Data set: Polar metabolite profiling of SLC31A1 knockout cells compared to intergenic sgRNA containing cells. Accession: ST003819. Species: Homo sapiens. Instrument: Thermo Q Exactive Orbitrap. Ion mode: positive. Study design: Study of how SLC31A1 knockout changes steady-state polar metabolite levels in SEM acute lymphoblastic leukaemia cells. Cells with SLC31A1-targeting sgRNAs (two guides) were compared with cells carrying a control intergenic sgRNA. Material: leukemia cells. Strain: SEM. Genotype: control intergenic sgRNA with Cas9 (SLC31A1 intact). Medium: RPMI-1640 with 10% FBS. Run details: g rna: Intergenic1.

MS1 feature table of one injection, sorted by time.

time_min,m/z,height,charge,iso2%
6.85,286.091,1.3e5,-,-
6.85,246.061,1.3e5,-,-
6.85,316.102,1.2e5,-,-
6.85,209.056,1.2e5,-,-
6.85,203.074,1.1e5,-,-
6.85,254.065,1.1e5,-,-
6.85,169.049,1.1e5,-,-
6.85,317.086,1.0e5,-,-
6.87,199.060,9.1e5,-,-
6.87,220.081,8.9e5,-,-
6.87,166.061,7.7e5,-,-
6.87,559.997,6.9e5,1,46
6.87,217.071,6.1e5,-,-
6.87,200.055,5.4e5,-,-
6.87,148.060,5.0e5,-,-
6.87,126.055,4.6e5,-,-
6.87,129.066,4.0e5,-,-
6.87,252.108,4.0e5,-,-
6.87,133.072,3.2e5,-,-
6.87,149.071,3.0e5,-,-
6.87,176.038,2.5e5,-,-
6.87,106.050,2.5e5,-,-
6.87,311.118,2.3e5,-,-
6.87,98.024,2.1e5,-,-
6.87,113.071,2.0e5,-,-
6.87,280.090,1.8e5,-,-
6.87,255.048,1.7e5,-,-
6.87,240.086,1.7e5,-,-
6.87,315.070,1.7e5,-,-
6.87,214.082,1.6e5,-,-
6.87,273.037,1.6e5,-,-
6.87,229.155,1.5e5,-,-
6.87,195.076,1.4e5,-,-
6.87,327.069,1.4e5,-,-
6.87,153.055,1.4e5,-,-
6.87,227.055,1.4e5,-,-
6.87,290.087,1.3e5,-,-
6.87,152.034,1.3e5,-,-
6.87,212.056,1.1e5,-,-
6.87,167.034,1.1e5,-,-
6.89,258.108,4.9e5,-,-
6.89,331.066,3.4e5,-,-
6.89,119.016,2.8e5,-,-
6.89,185.056,2.5e5,-,-
6.89,154.086,2.4e5,-,-
6.89,245.113,2.3e5,-,-
6.89,126.091,2.2e5,-,-
6.89,114.055,2.2e5,-,-
6.89,113.023,2.1e5,-,-
6.89,272.076,2.0e5,-,-
6.89,226.107,1.7e5,-,-
6.89,170.081,1.6e5,-,-
6.89,194.044,1.5e5,-,-
6.89,157.050,1.4e5,-,-
6.89,223.071,1.4e5,-,-
6.89,201.051,1.3e5,-,-
6.89,276.064,1.2e5,-,-
6.89,361.168,1.1e5,-,-
6.89,157.066,1.0e5,-,-
6.91,148.097,7.3e5,-,-
6.91,205.082,3.3e5,-,-
6.91,131.034,2.9e5,-,-
6.91,188.055,2.2e5,-,-
6.91,116.034,1.9e5,-,-
6.91,235.080,1.9e5,-,-
6.91,305.086,1.9e5,-,-
6.91,180.077,1.7e5,-,-
6.91,181.049,1.4e5,-,-
6.91,187.060,1.3e5,-,-
6.91,188.092,1.3e5,-,-
6.91,268.081,1.1e5,-,-
6.93,205.118,1.1e6,-,-
6.93,140.034,4.2e5,-,-
6.93,140.047,2.7e5,-,-
6.93,142.086,2.0e5,-,-
6.93,158.058,1.9e5,-,-
6.93,262.092,1.2e5,-,-
6.95,202.119,6.3e5,-,-
6.95,169.097,2.9e5,-,-
6.95,134.081,2.2e5,-,-
6.95,228.098,2.1e5,-,-
6.95,156.077,2.0e5,-,-
6.95,383.150,1.8e5,-,-
6.95,166.072,1.7e5,-,-
6.95,139.086,1.6e5,-,-
6.95,179.042,1.5e5,-,-
6.95,144.102,1.0e5,-,-
6.97,216.086,1.1e6,1,-
6.97,158.045,9.8e5,1,-
6.97,284.033,6.2e5,1,-
6.97,186.124,3.9e5,-,-
6.97,283.038,2.0e5,-,-
6.97,125.023,2.0e5,-,-
6.97,166.097,1.9e5,-,-
6.97,146.045,1.6e5,-,-
6.97,124.039,1.4e5,-,-
6.97,147.080,1.0e5,-,-
6.99,130.086,5.9e5,-,-
6.99,261.121,2.4e5,-,-
6.99,136.060,1.3e5,-,-
6.99,226.180,1.1e5,-,-
7.01,129.102,8.7e5,-,-
7.01,190.071,7.8e5,-,-
7.01,231.061,1.1e5,-,-
7.03,132.065,2.9e5,-,-
7.04,261.144,4.1e5,-,-
7.04,229.082,3.6e5,-,-
7.04,164.055,2.6e5,-,-
7.04,197.056,2.3e5,-,-
7.04,304.102,1.7e5,-,-
7.04,150.076,1.7e5,-,-
7.06,158.154,4.3e5,1,-
7.06,128.071,3.2e5,-,-
7.06,379.086,1.5e5,-,-
7.06,171.090,1.5e5,-,-
7.08,112.087,6.6e5,-,-
7.08,101.071,4.9e5,-,-
7.08,140.082,3.7e5,-,-
7.08,99.055,1.9e5,-,-
7.08,110.071,1.8e5,-,-
7.08,126.066,1.7e5,-,-
7.08,186.095,1.7e5,-,-
7.08,128.082,1.6e5,-,-
7.08,154.097,1.6e5,-,-
7.08,117.066,1.5e5,-,-
7.08,244.118,1.4e5,-,-
7.08,118.081,1.3e5,-,-
7.08,138.066,1.2e5,-,-
7.08,126.102,1.1e5,-,-
7.08,109.076,1.1e5,-,-
7.10,182.048,3.7e5,-,-
7.10,269.076,2.0e5,-,-
7.10,112.039,1.8e5,-,-
7.10,361.076,1.4e5,-,-
7.10,332.133,1.2e5,-,-
7.10,195.088,1.2e5,-,-
7.10,153.051,1.2e5,-,-
7.12,116.070,7.4e5,-,-
7.12,245.065,5.8e5,1,-
7.12,183.076,3.4e5,-,-
7.12,218.066,2.7e5,-,-
7.12,168.065,2.7e5,-,-
7.12,356.217,2.4e5,-,-
7.12,371.053,1.5e5,-,-
7.12,288.203,1.5e5,-,-
7.12,144.987,1.3e5,-,-
7.12,96.081,1.0e5,-,-
7.14,123.097,1.0e6,-,-
7.14,368.158,1.8e5,-,-
7.14,195.061,1.6e5,-,-
7.14,362.144,1.3e5,-,-
7.16,76.088,3.9e5,-,-
7.16,362.231,3.8e5,-,-
7.16,165.127,3.0e5,-,-
7.16,159.113,2.3e5,-,-
7.16,201.039,2.0e5,-,-
7.16,303.082,2.0e5,-,-
7.16,276.071,1.7e5,-,-
7.16,287.013,1.7e5,-,-
7.16,100.094,1.5e5,-,-
7.16,163.075,1.3e5,-,-
7.18,187.108,4.6e5,-,-
7.18,124.095,1.9e5,-,-
7.18,136.039,1.7e5,-,-
7.18,160.024,1.5e5,-,-
7.18,238.070,1.4e5,-,-
7.18,364.123,1.2e5,-,-
7.20,206.066,6.4e5,-,-
7.20,212.106,3.8e5,-,-
7.20,228.047,1.8e5,-,-
7.20,212.178,1.7e5,-,-
7.20,207.062,1.5e5,-,-
7.20,151.050,1.4e5,-,-
7.20,124.104,1.3e5,-,-
7.20,100.112,1.1e5,-,-
7.22,299.118,4.1e5,-,-
7.22,277.136,2.5e5,-,-
7.22,246.097,1.9e5,-,-
7.22,178.035,1.5e5,-,-
7.22,139.018,1.3e5,-,-
7.24,278.123,8.1e5,1,-
7.24,187.071,8.0e5,-,-
7.24,199.071,4.1e5,-,-
7.24,277.103,3.7e5,-,-
7.24,234.097,3.5e5,-,-
7.24,103.039,3.5e5,-,-
7.24,212.109,1.6e5,-,-
7.26,260.113,3.8e5,-,-
7.26,358.196,1.8e5,-,-
7.26,109.040,1.7e5,-,-
7.26,234.185,1.3e5,-,-
7.26,128.034,1.3e5,-,-
7.28,155.045,8.8e5,-,-
7.28,121.081,8.0e5,-,-
7.28,137.035,4.4e5,-,-
7.28,244.094,1.6e5,-,-
7.30,214.143,3.3e5,-,-
7.30,308.069,1.1e5,-,-
7.32,117.068,9.8e5,-,-
7.32,156.102,7.1e5,1,-
